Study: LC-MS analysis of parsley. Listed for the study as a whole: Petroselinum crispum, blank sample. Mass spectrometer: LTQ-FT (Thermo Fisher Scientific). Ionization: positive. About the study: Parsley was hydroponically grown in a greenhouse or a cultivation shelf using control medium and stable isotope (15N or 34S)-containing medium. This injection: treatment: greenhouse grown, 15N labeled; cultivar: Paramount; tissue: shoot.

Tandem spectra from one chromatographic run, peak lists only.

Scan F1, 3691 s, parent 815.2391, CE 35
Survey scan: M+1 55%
ABUNDANT: [651.1808]
LOW ABUNDANCE: [797.1069 771.6758 755.4216 729.0016 657.3864 519.1859 472.1936 417.2573 286.8055 271.1604]

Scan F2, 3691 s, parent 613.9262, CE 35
ABUNDANT: [595.3557]
LESS ABUNDANT: [604.4636 596.4485 590.0057 583.3400 567.1747 556.6664 553.5606 550.0350 548.6201 544.5146 541.0690 448.0761 396.8356 384.3923 329.1525 323.2728 315.0703]

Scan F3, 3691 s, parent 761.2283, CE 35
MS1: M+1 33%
ABUNDANT: [519.1096 271.1247]
LOW ABUNDANCE: [742.8481 717.5057 675.3974 674.6959 639.0565 627.5637 599.5334 585.0835 513.2421 495.3647 483.2495 475.1893 433.1424 366.9335 327.0800 282.1657]

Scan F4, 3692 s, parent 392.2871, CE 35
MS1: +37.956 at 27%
ABUNDANT: [374.1885 149.0319]
LESS ABUNDANT: [376.0275 375.0614 333.4051 329.2213 279.8185 278.9500 166.9161 149.9487]
LOW ABUNDANCE: [365.1111 364.2383 343.0837 337.8518 303.3692 169.0049 126.9007 114.1245]

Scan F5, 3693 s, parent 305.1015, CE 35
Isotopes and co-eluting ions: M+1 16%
ABUNDANT: [203.0082]

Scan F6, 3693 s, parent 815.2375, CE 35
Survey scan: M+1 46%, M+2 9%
ABUNDANT: [651.1070]
LOW ABUNDANCE: [797.1354 796.2846 729.2486 682.9729 565.1899 519.1365 435.2372 301.3510 271.0786]

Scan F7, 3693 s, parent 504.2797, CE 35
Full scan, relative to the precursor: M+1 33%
ABUNDANT: [487.1683 486.2102 440.5179 298.2238]
LESS ABUNDANT: [472.1149 469.1940 468.3218 451.3358 427.0355 410.7307 388.1339 380.0890 371.3783 342.1486 271.1873 248.2151 203.1003 179.1442]

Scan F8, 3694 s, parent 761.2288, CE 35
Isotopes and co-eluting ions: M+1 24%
ABUNDANT: [519.1936 271.1194]
LOW ABUNDANCE: [743.4542 742.4671 717.2471 675.6874 675.0568 599.2908 585.0743 541.1262 513.1132 495.3195 483.1906 474.8347 433.0432 427.2853 337.0042 313.1639]

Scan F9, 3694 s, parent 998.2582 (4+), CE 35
ABUNDANT: [1370.8053 1129.3700 1079.0259 866.9406]
LESS ABUNDANT: [1371.5773 1251.9906 1215.3910 1214.2458 1079.8987 962.2969 960.4559 916.9583 915.4357 914.6066 903.1007 867.6199 810.2136 780.9080]

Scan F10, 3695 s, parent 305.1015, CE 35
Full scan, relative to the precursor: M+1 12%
ABUNDANT: [202.9962]
LOW ABUNDANCE: [286.9083]

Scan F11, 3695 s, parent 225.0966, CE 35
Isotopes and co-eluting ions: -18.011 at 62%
ABUNDANT: [206.9891]
LESS ABUNDANT: [209.0445 208.1484 197.0090 189.0475 183.9207 182.8773 181.0416 179.0696 165.0395]
LOW ABUNDANCE: [211.0012 193.0536 167.0568 151.0455 149.0286 146.9840 127.0230 104.8543]

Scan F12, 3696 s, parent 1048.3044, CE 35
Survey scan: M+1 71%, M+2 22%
ABUNDANT: [1031.1204 919.6123 887.3048 737.0439 655.2555]
LESS ABUNDANT: [1032.0129 1005.7920 1000.8816 886.4233 869.4000 868.7026 851.5706 803.1764 744.0873 739.6984 721.2975 537.3256 347.4160]

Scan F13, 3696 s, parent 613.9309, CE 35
ABUNDANT: [596.1292 595.1957]
LESS ABUNDANT: [604.9908 593.3098 577.2319 570.5346 569.2770 521.5294 515.1115 483.3677 479.1049 449.4144 441.1421 423.3944 415.0909 393.9289 309.2659 302.0344]

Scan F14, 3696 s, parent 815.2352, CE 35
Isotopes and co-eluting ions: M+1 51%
ABUNDANT: [652.1973 651.2477]
LESS ABUNDANT: [797.5835]
LOW ABUNDANCE: [798.3423 783.9671 772.0562 725.9542 669.7989 637.5872 520.1941 519.3090 491.0545 435.2987 418.2988 301.0496 287.3142 271.9874 270.9990]

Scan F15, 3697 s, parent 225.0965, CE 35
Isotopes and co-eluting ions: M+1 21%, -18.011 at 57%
ABUNDANT: [207.0114]
LESS ABUNDANT: [209.1036 208.1505 197.0950 189.0076 183.9992 183.1183 178.9446 164.9522]
LOW ABUNDANCE: [194.9836 181.0152 169.0522 167.1162 161.0228 146.9936 140.9059 108.9204 104.8891]

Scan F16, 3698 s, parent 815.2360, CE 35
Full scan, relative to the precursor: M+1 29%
ABUNDANT: [652.0621]
LESS ABUNDANT: [797.9899 651.0403]
LOW ABUNDANCE: [798.6690 781.4245 734.6501 693.8481 685.9954 680.4194 665.9793 652.6930 566.1430 520.2365 519.2174 512.3319 303.3390 272.1469 271.1093]

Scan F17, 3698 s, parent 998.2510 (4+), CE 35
ABUNDANT: [1371.1768 1214.9749 1129.4435 1128.2859 1078.8457 917.0636 914.3689]
LESS ABUNDANT: [1338.8346 1215.8311 1080.2881 1077.5642 867.2084 866.4131 835.5006 810.4757 780.6553 763.0532 696.9223]

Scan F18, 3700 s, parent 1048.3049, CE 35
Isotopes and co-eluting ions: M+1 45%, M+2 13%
ABUNDANT: [1030.5752 914.8074 887.4800 885.0364 866.6842 759.1295 751.4187 739.3100 627.7803]
LESS ABUNDANT: [1005.3510 987.4124 973.7211 869.3840 740.9868 737.8621 720.9652]

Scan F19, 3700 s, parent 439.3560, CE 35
ABUNDANT: [191.1840]
LESS ABUNDANT: [421.3034 393.3210 217.1936 203.0900]
LOW ABUNDANCE: [381.3169 315.1820 287.1970 261.1379 248.9976 247.2430 245.1280 231.2387 215.1680 205.1082 201.1764 161.0694 135.0560]

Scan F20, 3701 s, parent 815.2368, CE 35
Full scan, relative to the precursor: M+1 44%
ABUNDANT: [652.0612 651.0778]
LESS ABUNDANT: [798.1249]
LOW ABUNDANCE: [798.8375 773.3640 771.0861 742.3406 705.7968 681.5226 673.4517 668.1821 520.2125 483.3156 466.9479 435.4897 314.1907 283.0490 270.9731]

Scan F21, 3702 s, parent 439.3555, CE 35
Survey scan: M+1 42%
ABUNDANT: [203.1277 191.1384]
LESS ABUNDANT: [421.2015 393.3644 249.1841 217.2013]
LOW ABUNDANCE: [395.1256 381.1762 379.2807 351.1243 315.0813 287.2405 247.0309 245.1814 205.1899 201.1850 189.1255 135.0533]

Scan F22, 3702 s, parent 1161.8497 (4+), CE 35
ABUNDANT: [1384.8160 1349.8799 1348.9121 973.2817]
LESS ABUNDANT: [1692.4860 1541.8643 1436.5223 1435.8571 1434.8162 1385.8435 1060.7764 972.1392 937.4460 936.7770 923.0947 887.2096 836.8143 780.3123]

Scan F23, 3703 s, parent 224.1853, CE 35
ABUNDANT: [207.0478 182.9408]
LESS ABUNDANT: [208.0978 206.0210 179.9927]
LOW ABUNDANCE: [210.0682 200.8323 196.0224 194.1979 192.0709 179.1865 178.0921 165.0580 164.0346 140.9796 125.9923 123.8923 98.0652]

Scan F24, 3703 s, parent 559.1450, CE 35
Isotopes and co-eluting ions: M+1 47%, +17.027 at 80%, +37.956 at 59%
ABUNDANT: [541.3716 540.7609 485.3321]
LESS ABUNDANT: [542.0439 523.5867 499.2372 494.3022 487.5010 484.1827 478.4646 477.4597 437.4570 399.1760 375.2067 369.9133 367.3356 352.1953 328.0896]

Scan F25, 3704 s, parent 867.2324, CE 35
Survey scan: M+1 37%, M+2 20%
ABUNDANT: [849.3392 721.4772 705.2300]
LESS ABUNDANT: [823.2866 797.6703 786.4492 780.1059 763.9738 732.6772 675.1113 653.3154 631.4467 626.7867 537.5950 457.0553 305.3445 301.9200 262.8814]

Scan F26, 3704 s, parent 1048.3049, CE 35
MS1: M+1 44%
ABUNDANT: [962.3120]
LESS ABUNDANT: [1030.0542 1029.1157 1004.5139 913.0443 871.3411 617.2504 581.0430 575.3290 438.2596 373.1757]

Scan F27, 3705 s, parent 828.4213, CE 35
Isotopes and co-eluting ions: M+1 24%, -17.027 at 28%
ABUNDANT: [810.2534 793.0021 616.2665 469.3083]
LESS ABUNDANT: [814.2715 795.7264 793.8314 792.0598 746.9454 743.2311 666.0195 657.2881 648.7271 645.8693 617.5395 615.3481 360.1064 298.0891]

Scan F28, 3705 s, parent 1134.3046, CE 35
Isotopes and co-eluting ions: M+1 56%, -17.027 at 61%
ABUNDANT: [1101.6653 1059.3281 952.9388]
LESS ABUNDANT: [1089.7861 986.7748 959.6830 958.6121 898.0100 890.3663 841.7136 824.3440 633.5098 563.6453]
LOW ABUNDANCE: [972.2432]

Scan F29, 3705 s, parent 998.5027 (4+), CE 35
ABUNDANT: [1215.3824 1129.2529 1079.1826 914.9821]
LESS ABUNDANT: [1371.1147 1216.3589 1187.0323 1186.0181 1131.0520 1080.1326 918.1528 917.2428 913.9285 867.2235 844.0337 810.8832 801.1688 781.2906]

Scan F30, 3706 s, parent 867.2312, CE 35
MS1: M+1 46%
ABUNDANT: [849.4464 705.5821]
LESS ABUNDANT: [805.2792 803.5443 754.1959 731.0446 728.9395 704.5953 703.4373 635.4897 625.1929 619.0932 571.5244 535.6187 501.3020 441.1146 390.9571 315.2960]

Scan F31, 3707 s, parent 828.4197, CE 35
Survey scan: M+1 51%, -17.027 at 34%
ABUNDANT: [793.0729 786.0659 631.3558 616.3011 615.3324 469.2936 454.4885 325.2980]
LESS ABUNDANT: [809.6578 747.1106 666.3550 648.4461 576.8737 533.1138 486.2186 301.2102 271.0879 257.9229]

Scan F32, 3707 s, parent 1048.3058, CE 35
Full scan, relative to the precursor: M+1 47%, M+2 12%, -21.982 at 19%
ABUNDANT: [1029.7549]
LESS ABUNDANT: [1012.2708 1004.3591 957.6237 901.4669 886.0095 867.3491 755.1771 733.1058 720.4900 618.6494 537.5989]
LOW ABUNDANCE: [868.2271]

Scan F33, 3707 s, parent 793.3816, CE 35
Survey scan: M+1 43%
ABUNDANT: [775.1697 630.9900 469.3712 451.2347 433.3415 415.4007 397.2057 377.3459 307.2927]
LESS ABUNDANT: [613.3495 391.3576 359.1792 349.3098 347.1488 341.3123 317.3027 304.9957 232.9862]

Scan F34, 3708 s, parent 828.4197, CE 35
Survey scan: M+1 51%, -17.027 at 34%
ABUNDANT: [301.2668]
LESS ABUNDANT: [811.1166 794.3304 743.4158 727.4272 694.4930 617.0167 609.5600 581.3848 579.3199 543.3734 523.3435 518.7803 505.0765 470.2502 449.4376 286.0674 271.2705]

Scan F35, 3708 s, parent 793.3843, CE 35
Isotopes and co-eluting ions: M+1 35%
ABUNDANT: [469.2626 451.3047 433.2925 415.3884]
LESS ABUNDANT: [775.2576 749.4204 631.3173 613.0130 403.3428 391.3478 377.2572 365.2129 349.2498 347.2969 341.2462 323.2801 307.2061 295.2714]

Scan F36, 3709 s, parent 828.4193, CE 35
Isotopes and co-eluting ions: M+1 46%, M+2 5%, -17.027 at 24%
ABUNDANT: [785.7227 470.0443 301.2552]
LESS ABUNDANT: [811.2172 767.7922 703.2485 697.3400 695.2457 667.6108 649.2834 632.1153 609.6179 562.8896 534.7694 437.7415 416.8174 327.2693 271.2939]

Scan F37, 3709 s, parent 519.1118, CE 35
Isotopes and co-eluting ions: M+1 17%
ABUNDANT: [271.0367]
LESS ABUNDANT: [433.0675]
LOW ABUNDANCE: [501.0675 475.0547 371.3302]

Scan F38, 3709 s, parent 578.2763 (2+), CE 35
ABUNDANT: [497.1847]
LESS ABUNDANT: [993.2673]
LOW ABUNDANCE: [992.2458 975.5396 863.5625 862.7507 603.2649 560.3082 499.2308 498.2736 488.4062 487.7682 487.0884 475.1626 432.1761 414.4633]

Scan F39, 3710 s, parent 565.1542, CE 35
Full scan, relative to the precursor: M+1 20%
ABUNDANT: [433.1113 271.0378]
LOW ABUNDANCE: [547.1627 530.0571 528.8098 519.2481 484.3542 415.2415 403.2252 402.4048 317.1516]

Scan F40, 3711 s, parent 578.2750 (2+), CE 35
ABUNDANT: [497.1921]
LESS ABUNDANT: [993.5007]
LOW ABUNDANCE: [994.4992 992.2399 863.3171 603.3521 561.4539 560.4234 559.7133 504.4294 502.1661 488.3434 459.4139 440.3289 432.1725 358.1174]

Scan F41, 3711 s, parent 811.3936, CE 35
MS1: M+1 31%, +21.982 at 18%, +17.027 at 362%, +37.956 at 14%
ABUNDANT: [793.3064]
LESS ABUNDANT: [779.4084 775.1638 767.2541 759.4182 751.2802 710.7613 686.6794 587.1298 575.2679 563.4715 547.3242 545.1514 541.3600 438.2418 419.3317 363.2835 320.8610]

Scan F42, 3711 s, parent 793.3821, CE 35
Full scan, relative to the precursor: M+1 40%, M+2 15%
ABUNDANT: [776.0229 632.0511 470.2567 452.4022 451.4415 434.4651 416.3839 361.2375 359.3846 325.0696 307.2416]
LESS ABUNDANT: [776.6254 750.7048 446.5287 438.3433 350.2418 349.2291 336.2424]

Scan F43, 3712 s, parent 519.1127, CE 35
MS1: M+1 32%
ABUNDANT: [271.0482]
LESS ABUNDANT: [433.0882]
LOW ABUNDANCE: [501.2700 500.6693 475.0438 371.4420]

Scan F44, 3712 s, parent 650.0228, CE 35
ABUNDANT: [617.2549 271.0794]
LESS ABUNDANT: [631.3569 621.3392 618.4786 613.8148 605.1130 600.9962 583.1409 575.3343 574.2980 573.1006 569.2892 525.1968 491.5327 447.3792 403.3458 401.4636]

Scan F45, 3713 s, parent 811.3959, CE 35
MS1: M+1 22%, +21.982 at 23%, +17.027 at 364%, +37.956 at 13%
ABUNDANT: [793.0795 777.0773 679.2888]
LESS ABUNDANT: [783.5939 751.5549 749.3647 739.3073 736.0272 677.5308 653.2776 651.3245 649.3210 623.3565 617.5557 599.2903 567.5674 395.3112 227.0266]

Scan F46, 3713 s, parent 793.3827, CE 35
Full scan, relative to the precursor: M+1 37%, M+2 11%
ABUNDANT: [776.0564 750.5438 727.7244 690.5163 631.5897 600.4334 452.3475 434.4834 416.2709 415.4114 350.4158 349.1609 342.1774 341.4081 325.1225 307.3211]
LESS ABUNDANT: [433.3066 308.3459]

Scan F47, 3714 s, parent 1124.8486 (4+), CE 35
ABUNDANT: [1536.0830 1535.0793]
LESS ABUNDANT: [1592.2660 1427.7274 1379.7477 1378.9500 1024.1272 1023.4634 870.2321 714.1821 705.2994 656.6361]
LOW ABUNDANCE: [1428.7336 1426.5948 713.2109 657.4681 621.3639 600.2449]

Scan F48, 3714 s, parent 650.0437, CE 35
ABUNDANT: [632.3106 631.2198 618.0686 617.1299 605.2995]
LESS ABUNDANT: [613.2625 588.2188 518.4572 387.3674 270.9298 254.1477]
LOW ABUNDANCE: [618.6850 603.4035 587.4296 575.4159 525.6876 495.2680 411.2543]

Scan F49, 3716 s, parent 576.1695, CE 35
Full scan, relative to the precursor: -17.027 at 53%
ABUNDANT: [558.3653 557.4253 395.0078]
LESS ABUNDANT: [559.3227 555.4458 545.3077 540.0447 529.2818 516.2835 495.3392 486.2896 373.1198 359.3059 357.3830 353.3514 256.9289 221.0501 173.0548]

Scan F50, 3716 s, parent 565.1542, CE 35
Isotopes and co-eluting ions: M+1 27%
ABUNDANT: [433.0596 271.0486]
LOW ABUNDANCE: [547.1863 529.6478 528.7615 521.1780 483.3483 402.9828 402.1316 384.7090 317.1237]

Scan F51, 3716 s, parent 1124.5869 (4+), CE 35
ABUNDANT: [1535.7001 1535.0094 714.1161]
LESS ABUNDANT: [1592.5416 1536.3862 1426.7701 1379.0782 1023.9604 870.4929 714.9971 656.7771]
LOW ABUNDANCE: [1537.4053 1430.0809 1380.2075 1061.9464 1024.5834 657.6403 543.1767]

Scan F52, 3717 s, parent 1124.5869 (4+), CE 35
ABUNDANT: [1535.8463]
LESS ABUNDANT: [1592.9545 1536.7278 1535.0470 1024.5475 1023.9204 714.4717 713.6923]
LOW ABUNDANCE: [1649.8308 1427.7017 1426.7607 1380.1489 1379.2062 869.7349 657.2631 656.5719 648.0051 600.2632]

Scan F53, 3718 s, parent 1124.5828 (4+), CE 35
ABUNDANT: [1535.7501]
LESS ABUNDANT: [1536.8065 1534.7025 1379.6423 1023.8669 714.4910 713.6735 657.2901]
LOW ABUNDANCE: [1428.7428 1427.7959 1380.5819 1062.1431 1024.7283 870.3524 869.5870 705.1862 657.9888 656.5498]

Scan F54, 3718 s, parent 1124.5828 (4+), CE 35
ABUNDANT: [1535.3737 1534.4772]
LESS ABUNDANT: [1378.9534 1023.8041 1022.9053 713.5206 648.0228]
LOW ABUNDANCE: [1648.7092 1426.8910 1425.6598 1312.6819 1061.7808 1024.6328 869.5187 714.7194 704.5859 657.2419 599.9589]

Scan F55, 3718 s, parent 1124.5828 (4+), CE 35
ABUNDANT: [1536.0133 1534.9877]
LESS ABUNDANT: [1427.7455 1379.6676 1024.3875 1023.6655 869.9080 714.6129 713.8599 713.1523 656.5001]
LOW ABUNDANCE: [1534.1559 1426.7168 1425.5607 1000.4658 715.4224 695.6735 657.4359]

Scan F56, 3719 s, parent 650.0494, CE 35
ABUNDANT: [617.1304]
LESS ABUNDANT: [632.0077 631.2654 629.6736 618.4081 605.5821 435.2314 270.9277]
LOW ABUNDANCE: [622.0306 568.6765 561.4027 496.3834 495.2773 493.4995 473.2695 455.0728 450.8085 301.1790]

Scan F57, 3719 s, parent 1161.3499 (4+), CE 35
ABUNDANT: [1435.1764 1349.6154 1348.9301 972.8323 936.8264 886.9137]
LESS ABUNDANT: [1485.3899 1484.7058 1435.9368 1385.3326 1384.4077 973.8040 937.7761 923.4309 887.7664 837.2942 836.6000 779.4862]

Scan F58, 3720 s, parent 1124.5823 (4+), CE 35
ABUNDANT: [1534.8826 1534.0514 713.7430]
LESS ABUNDANT: [1591.8192 1485.7054 1426.8812 1425.7975 1199.0988 1023.3148 818.8793 714.5283 656.2274 655.2350 647.5408 590.2066 576.9108]
LOW ABUNDANCE: [1378.7397 1061.6672]

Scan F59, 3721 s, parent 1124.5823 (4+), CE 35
ABUNDANT: [1535.7939 1534.9392]
LESS ABUNDANT: [1534.1238 1379.2686 1024.1211 714.4449 713.5238 656.4603]
LOW ABUNDANCE: [1593.2089 1592.3901 1427.7086 1426.1350 1378.2883 1061.3813 1023.4047 869.7784 657.3932 647.5447]

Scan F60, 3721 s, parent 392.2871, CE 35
ABUNDANT: [374.3418 279.1550 167.0583 149.9063 148.8737]
LESS ABUNDANT: [380.0558 375.1957 364.2419 357.1206 342.7970 329.1834 279.9403 167.9673 123.1593]
LOW ABUNDANCE: [377.2326 355.9496 261.1985 195.0525]

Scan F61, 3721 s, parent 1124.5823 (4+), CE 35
ABUNDANT: [1534.8252]
LESS ABUNDANT: [1591.7814 1535.8766 1534.0588 1378.8763 1023.4042 713.5986 657.1973 656.3251]
LOW ABUNDANCE: [1592.4645 1536.8372 1428.9862 1426.6083 1425.6705 1061.4434 714.3649 599.6863 525.0907]

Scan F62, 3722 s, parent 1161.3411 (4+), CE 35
ABUNDANT: [1349.9717 1349.1591]
LESS ABUNDANT: [1435.9530 1386.1177 1385.4478 973.3057 938.0090 937.1571 887.5206 837.6998 836.6920 780.8743 779.9812]
LOW ABUNDANCE: [1542.8590 1436.7386 974.2079 923.5673 886.2571]

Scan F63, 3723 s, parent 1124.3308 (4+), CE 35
ABUNDANT: [1535.8734 1535.2062 1534.3558 1379.5011]
LESS ABUNDANT: [1648.6368 1427.6475 1426.7782 1378.3557 1023.9873 1023.3054 714.0844 713.0895 704.6564 657.6432 656.4998]
LOW ABUNDANCE: [1591.7299 870.3044 819.6377]

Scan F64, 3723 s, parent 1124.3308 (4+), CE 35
ABUNDANT: [1534.8062 1534.0397]
LESS ABUNDANT: [1591.5309 1378.8900 1280.6625 1023.7592 869.5112 714.3183 713.2767 704.4521]
LOW ABUNDANCE: [1535.7701 1502.7299 1201.3613 1090.5333 990.1932 745.7239 656.3836 583.5549]

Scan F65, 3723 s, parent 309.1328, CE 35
ABUNDANT: [213.1220]
LESS ABUNDANT: [291.2309 229.0424 203.0916]
LOW ABUNDANCE: [273.0978 263.0947 255.2145 245.0385 227.0554 217.1479 211.1445 199.0521 197.0220 193.0687 169.0909 146.9116 126.9841 119.0183]

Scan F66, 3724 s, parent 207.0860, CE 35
ABUNDANT: [189.0639 151.0294 133.0943]
LESS ABUNDANT: [179.0280 176.0138 147.0446 145.0625 128.9420 88.9893]
LOW ABUNDANCE: [191.0428 175.0831 165.1053 160.9818 149.0392 110.9891 109.0105 83.0008 69.0047]

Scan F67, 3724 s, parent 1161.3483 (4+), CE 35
ABUNDANT: [1435.0792 1385.5475 1349.7333 1348.8273 973.7208 972.8293 887.3099]
LESS ABUNDANT: [1542.1879 1485.5416 1435.9064 937.4375 936.8357 922.5483 837.3737]
LOW ABUNDANCE: [949.4412 907.5243 880.0448 829.9274]

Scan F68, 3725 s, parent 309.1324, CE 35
ABUNDANT: [213.0574]
LESS ABUNDANT: [291.1276 203.0324]
LOW ABUNDANCE: [273.1183 263.1441 255.1417 251.2441 244.9971 229.1905 227.1026 217.0747 211.1374 199.0923 197.1723 183.1884 174.9851 147.1227 126.9675]

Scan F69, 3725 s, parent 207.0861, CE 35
ABUNDANT: [189.0896 151.0446]
LESS ABUNDANT: [179.0599 176.1250 146.9095 145.0381 133.0224 128.8610 88.9567]
LOW ABUNDANCE: [191.1175 177.1253 165.0403 163.1490 161.0419 149.0218 111.0024 109.0093 68.9607]

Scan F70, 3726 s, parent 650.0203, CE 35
ABUNDANT: [631.2021 618.2018 617.3157]
LESS ABUNDANT: [632.2658 606.3720 605.4103 601.3339 587.3112 570.4382 515.2880 495.2010 475.7429 468.1835 463.2183 451.0875 441.3582 343.2526 271.0681]

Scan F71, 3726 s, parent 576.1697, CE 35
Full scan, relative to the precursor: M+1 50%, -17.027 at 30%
ABUNDANT: [558.2313 395.2369 203.1617]
LESS ABUNDANT: [557.2528 540.8135 539.7596 532.0617 495.1719 485.2830 409.2327 403.2866 389.1340 388.2650 370.3444 369.1956 329.0861 321.1225 271.2791]

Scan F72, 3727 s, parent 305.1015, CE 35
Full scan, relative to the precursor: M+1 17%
ABUNDANT: [203.0027]
LOW ABUNDANCE: [286.9608]

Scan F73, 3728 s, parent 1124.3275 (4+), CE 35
ABUNDANT: [1536.5436 1535.8015]
LESS ABUNDANT: [1537.2465 1535.1498 1024.6965 715.0244 714.1740 658.0801 657.1025]
LOW ABUNDANCE: [1592.6970 1429.8772 1428.5929 1427.5377 1380.3148 1379.6216 1024.0038 705.0322 600.1102]

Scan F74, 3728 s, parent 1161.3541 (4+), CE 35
ABUNDANT: [1349.8507 1349.0128 972.8678]
LESS ABUNDANT: [1541.5233 1485.7114 1435.8291 1435.1840 1434.4957 1385.4615 973.5803 937.9291 936.8451 887.3685 886.3582 837.5114 836.7910 780.4625 779.7000]
